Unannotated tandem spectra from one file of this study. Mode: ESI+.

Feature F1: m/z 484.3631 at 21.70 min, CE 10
{91.0516, 8} {133.0837, 9} {309.2769, 7}
{313.0362, 10} {327.2867, 9} {359.2055, 57}
{390.1953, 9} {442.9578, 29} {460.9672, 10}
{463.7379, 8} {484.3613, 1000}

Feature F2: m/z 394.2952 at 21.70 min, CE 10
{155.0106, 34} {295.2269, 5} {334.2077, 7}
{377.1608, 8} {377.2690, 17} {394.2949, 1000}

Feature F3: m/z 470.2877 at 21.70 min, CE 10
{469.2418, 10} {470.2875, 1000}

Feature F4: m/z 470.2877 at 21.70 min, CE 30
{95.0847, 5} {184.0728, 6} {293.2080, 8}
{295.2242, 5} {395.2554, 7} {452.2769, 9}
{470.2875, 1000}

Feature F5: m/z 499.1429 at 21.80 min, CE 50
{56.9640, 1000} {67.0535, 21} {70.9797, 289}
{74.9746, 31} {81.0690, 26} {86.0956, 25}
{88.9902, 132} {95.0847, 25} {97.9905, 23}
{107.0008, 40} {155.0848, 21} {184.0727, 23}
{213.0582, 28} {229.0531, 36} {231.0686, 79}
{241.0530, 207} {243.0687, 160} {257.0481, 109}
{259.0637, 706} {260.0671, 57} {261.0793, 541}
{262.0826, 45} {275.0586, 50} {277.0742, 170}
{279.0899, 126} {282.0797, 83} {284.0954, 63}
{305.0691, 31} {323.0798, 52}

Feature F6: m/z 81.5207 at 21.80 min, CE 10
{53.0386, 102} {54.0339, 128} {55.0543, 74}
{56.9648, 1000} {61.0073, 41} {70.0126, 354}
{79.0179, 736} {79.0543, 202}

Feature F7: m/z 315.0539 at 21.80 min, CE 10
{275.0654, 362} {297.1233, 31} {297.1852, 8}
{305.0696, 11} {315.0540, 1000}

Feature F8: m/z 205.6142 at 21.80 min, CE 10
{145.1013, 26} {149.0234, 27} {154.9902, 34}
{165.1274, 30} {182.1064, 51} {185.1011, 191}
{187.1118, 48} {187.1482, 33} {188.0706, 30}
{194.1064, 1000} {203.1116, 376}

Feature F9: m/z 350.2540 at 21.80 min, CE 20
{56.0495, 44} {115.0938, 26} {133.1043, 50}
{135.0836, 33} {143.0886, 92} {144.1202, 30}
{156.1203, 55} {171.1199, 1000} {172.1233, 44}
{218.1570, 199} {350.2538, 315}

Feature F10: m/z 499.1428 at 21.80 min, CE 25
{184.0722, 23} {243.0688, 18} {259.0634, 22}
{261.0790, 144} {279.0895, 55} {284.0950, 29}
{305.0690, 240} {306.0723, 23} {323.0796, 816}
{324.0831, 72} {328.0851, 86} {346.0956, 182}
{351.1010, 26} {369.1115, 21} {473.1632, 40}
{499.1426, 1000}

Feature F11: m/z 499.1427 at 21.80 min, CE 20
{261.0790, 12} {305.0691, 44} {323.0795, 141}
{324.0827, 11} {328.0848, 12} {346.0956, 26}
{473.1632, 19} {499.1426, 1000}

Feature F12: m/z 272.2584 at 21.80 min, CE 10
{272.2584, 1000}

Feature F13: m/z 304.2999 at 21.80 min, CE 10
{304.2998, 1000}

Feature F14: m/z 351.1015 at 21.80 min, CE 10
{236.2366, 71} {305.0693, 128} {310.0744, 27}
{323.0799, 438} {324.0833, 32} {328.0853, 594}
{329.0886, 52} {346.0959, 1000} {347.0994, 88}
{351.1014, 150}

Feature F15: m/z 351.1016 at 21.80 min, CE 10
{219.2107, 175} {236.2373, 1000} {254.2478, 46}
{305.0695, 118} {323.0801, 198} {328.0855, 491}
{329.0888, 51} {334.2141, 206} {346.0961, 363}
{347.0994, 42} {351.1013, 56}

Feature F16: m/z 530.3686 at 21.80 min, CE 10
{133.0852, 9} {363.0651, 6} {389.3046, 15}
{403.2323, 10} {470.1169, 11} {471.1199, 43}
{530.3684, 1000}

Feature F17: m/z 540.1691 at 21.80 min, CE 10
{499.1423, 1000} {500.1457, 166} {517.1530, 667}
{518.1564, 113} {540.1692, 200}

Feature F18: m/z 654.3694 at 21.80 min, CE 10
{267.2677, 25} {285.2785, 733} {286.2817, 48}
{425.2893, 30} {443.3000, 1000} {444.3032, 103}
{461.3104, 158} {654.3734, 90}

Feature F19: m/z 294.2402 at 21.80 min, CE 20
{171.1374, 41} {294.2403, 1000}

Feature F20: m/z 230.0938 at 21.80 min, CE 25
{166.9876, 28} {185.0961, 1000} {186.0995, 68}
{208.0142, 66} {230.0939, 52}

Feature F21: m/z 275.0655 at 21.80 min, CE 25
{57.0689, 9} {58.0642, 19} {59.0674, 6}
{62.9806, 5} {71.0845, 6} {104.0698, 30}
{105.0731, 22} {106.0739, 20} {275.0654, 1000}

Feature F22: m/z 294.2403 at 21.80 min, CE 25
{57.0688, 5} {126.0518, 14} {171.1374, 37}
{228.2684, 7} {268.2611, 10} {294.2404, 1000}

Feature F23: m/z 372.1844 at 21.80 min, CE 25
{85.0297, 537} {89.0613, 532} {94.0336, 352}
{355.2491, 1000} {355.2770, 993}

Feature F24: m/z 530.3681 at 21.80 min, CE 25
{60.0803, 28} {71.0851, 21} {85.0280, 19}
{85.1006, 14} {89.0592, 79} {121.0642, 16}
{133.0854, 44} {147.1012, 15} {165.0907, 21}
{177.1114, 12} {185.0955, 38} {258.0336, 15}
{258.0569, 11} {259.0373, 13} {286.0285, 46}
{287.0318, 38} {291.2313, 17} {292.2347, 11}
{304.0390, 127} {305.0421, 102} {315.2527, 140}
{316.2562, 14} {320.0576, 19} {345.0589, 21}
{362.0684, 13} {363.0698, 21} {381.2634, 37}
{399.2739, 11} {426.1278, 12} {427.1304, 44}
{458.3475, 161} {459.3509, 33} {471.1210, 34}
{489.2885, 38} {507.2993, 29} {530.3687, 1000}

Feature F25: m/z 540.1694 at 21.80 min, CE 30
{104.1049, 24} {184.0716, 35} {243.0678, 30}
{259.0628, 30} {261.0785, 209} {279.0892, 66}
{284.0947, 61} {305.0686, 266} {306.0718, 21}
{323.0792, 1000} {324.0827, 74} {328.0847, 126}
{346.0953, 200} {347.0991, 21} {351.1007, 36}
{369.1118, 23} {473.1634, 41} {499.1426, 931}
{500.1461, 153} {517.1533, 637} {518.1569, 107}
{540.1696, 378}

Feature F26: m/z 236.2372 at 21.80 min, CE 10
{235.1692, 8} {236.0926, 5} {236.1674, 12}
{236.2373, 1000}

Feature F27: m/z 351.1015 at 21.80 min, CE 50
{56.9634, 1000} {70.9791, 314} {82.0639, 37}
{88.9898, 94} {97.9902, 22} {229.0530, 25}
{231.0687, 36} {241.0530, 69} {243.0688, 21}
{257.0480, 126} {259.0637, 366} {260.0671, 25}
{261.0794, 113} {275.0587, 86} {277.0744, 115}
{279.0901, 31} {280.0642, 20} {282.0798, 58}

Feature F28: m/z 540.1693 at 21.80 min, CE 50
{56.9624, 1000} {70.9782, 256} {88.9888, 85}
{97.9892, 44} {98.9732, 22} {155.0837, 25}
{184.0716, 25} {229.0521, 28} {231.0678, 73}
{241.0522, 123} {243.0678, 176} {254.0839, 24}
{257.0472, 66} {259.0629, 742} {260.0663, 53}
{261.0785, 977} {262.0819, 73} {275.0579, 40}
{277.0735, 185} {279.0892, 199} {282.0790, 211}
{283.0824, 20} {284.0946, 296} {285.0980, 26}
{300.0895, 46} {302.1053, 47} {305.0686, 71}
{323.0792, 182} {328.0846, 30} {346.0953, 34}

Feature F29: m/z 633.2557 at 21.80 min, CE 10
{299.1385, 21} {633.2553, 1000}

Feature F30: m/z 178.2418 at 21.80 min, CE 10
{95.0605, 23} {137.0822, 1000} {137.9642, 253}
{137.9872, 94} {155.9748, 225}

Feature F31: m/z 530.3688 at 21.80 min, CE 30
{60.0811, 165} {71.0857, 43} {81.0700, 40}
{85.0287, 235} {85.1012, 33} {86.0965, 34}
{89.0600, 115} {95.0858, 46} {104.1073, 75}
{109.1012, 42} {121.0648, 33} {133.0863, 47}
{144.1020, 44} {153.9991, 41} {177.9995, 68}
{184.0734, 89} {185.0960, 34} {223.0208, 30}
{233.2263, 37} {251.2369, 72} {258.0335, 43}
{259.0385, 33} {279.2319, 50} {304.0391, 86}
{305.0425, 56} {315.2531, 484} {316.2564, 69}
{353.2675, 59} {353.3030, 64} {354.2702, 33}
{354.3060, 40} {381.2634, 75} {389.3042, 36}
{458.3474, 499} {459.3511, 94} {530.3687, 1000}

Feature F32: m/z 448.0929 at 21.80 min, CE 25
{89.0599, 61} {121.0649, 76} {133.0860, 35}
{155.9868, 51} {159.9692, 239} {166.0077, 33}
{173.0009, 166} {174.0131, 32} {176.0282, 55}
{177.9798, 322} {183.9818, 40} {184.0737, 35}
{185.0962, 184} {186.0992, 33} {191.0114, 479}
{194.0389, 69} {200.9959, 51} {212.0131, 43}
{214.0275, 43} {219.0064, 106} {220.0185, 66}
{222.0338, 114} {240.0444, 63} {258.0338, 171}
{260.0496, 40} {286.0288, 1000} {287.0318, 122}
{299.0604, 405} {300.0641, 52} {304.0393, 217}
{305.0431, 32} {317.0710, 622} {318.0744, 80}
{327.0552, 107} {388.1330, 45} {406.1205, 50}

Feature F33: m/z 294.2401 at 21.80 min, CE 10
{171.1374, 20} {277.2009, 10} {294.2402, 1000}

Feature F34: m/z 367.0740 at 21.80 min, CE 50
{69.0699, 21} {81.0699, 31} {95.0855, 31}
{138.0550, 44} {170.0727, 22} {185.0960, 1000}
{186.0994, 93} {259.0416, 33}

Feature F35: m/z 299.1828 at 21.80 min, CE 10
{299.1410, 33} {299.1828, 1000}

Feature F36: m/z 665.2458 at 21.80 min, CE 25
{86.0963, 30} {104.1070, 51} {172.0754, 83}
{184.0732, 250} {188.0705, 349} {205.0969, 68}
{215.0813, 38} {229.0970, 87} {231.1128, 63}
{232.0840, 49} {233.0919, 345} {257.0918, 68}
{287.1022, 28} {291.0973, 113} {299.1389, 152}
{315.0976, 1000} {315.1331, 751} {316.1009, 78}
{316.1363, 61} {327.1338, 39} {333.1077, 253}
{341.1129, 43} {399.1184, 69} {425.1341, 26}
{443.1449, 228} {444.1494, 38} {445.1601, 138}
{452.1463, 27} {467.2079, 85} {493.1880, 24}
{511.1976, 350} {512.2024, 56} {528.2002, 146}
{529.2077, 237} {569.2023, 60} {587.2137, 127}

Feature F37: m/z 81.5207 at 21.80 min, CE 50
{51.0230, 78} {53.0387, 388} {54.0339, 385}
{55.0543, 89} {56.9648, 1000} {65.0385, 57}
{67.0417, 422} {79.0541, 94}

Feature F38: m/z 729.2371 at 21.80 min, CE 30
{86.0932, 217} {87.0964, 29} {104.1037, 37}
{146.9788, 361} {147.9821, 23} {184.0705, 563}
{261.0771, 152} {279.0881, 56} {284.0934, 26}
{305.0674, 234} {323.0780, 845} {324.0822, 60}
{328.0838, 44} {337.2725, 24} {346.0942, 94}
{377.3014, 78} {473.1626, 39} {499.1414, 998}
{500.1449, 161} {517.1521, 1000} {518.1559, 166}
{523.5251, 46} {540.1682, 233} {541.1716, 42}
{544.5050, 89} {545.5087, 559} {546.5118, 111}
{553.3338, 31} {669.5018, 226} {670.5051, 59}

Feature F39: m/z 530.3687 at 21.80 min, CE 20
{60.0785, 5} {89.0576, 9} {104.1050, 17}
{133.0837, 7} {257.0905, 5} {304.0380, 29}
{305.0411, 25} {315.2517, 24} {341.1123, 25}
{353.3016, 7} {355.2237, 8} {362.0671, 6}
{363.0670, 11} {381.2626, 12} {427.1311, 9}
{458.3471, 44} {459.3508, 6} {468.2101, 8}
{470.1173, 8} {471.1206, 29} {471.2111, 10}
{489.2474, 7} {489.2882, 28} {507.2992, 45}
{508.3019, 8} {512.2009, 49} {513.2057, 8}
{530.3686, 1000}

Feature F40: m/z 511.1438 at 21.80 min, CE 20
{104.1051, 34} {184.0716, 35} {258.0325, 34}
{276.0431, 26} {286.0275, 161} {304.0381, 1000}
{305.0413, 87} {327.0543, 154} {426.1272, 249}
{427.1304, 45} {470.1172, 397} {471.1205, 74}
{488.1272, 50} {511.1434, 25}

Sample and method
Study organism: Homo sapiens
Data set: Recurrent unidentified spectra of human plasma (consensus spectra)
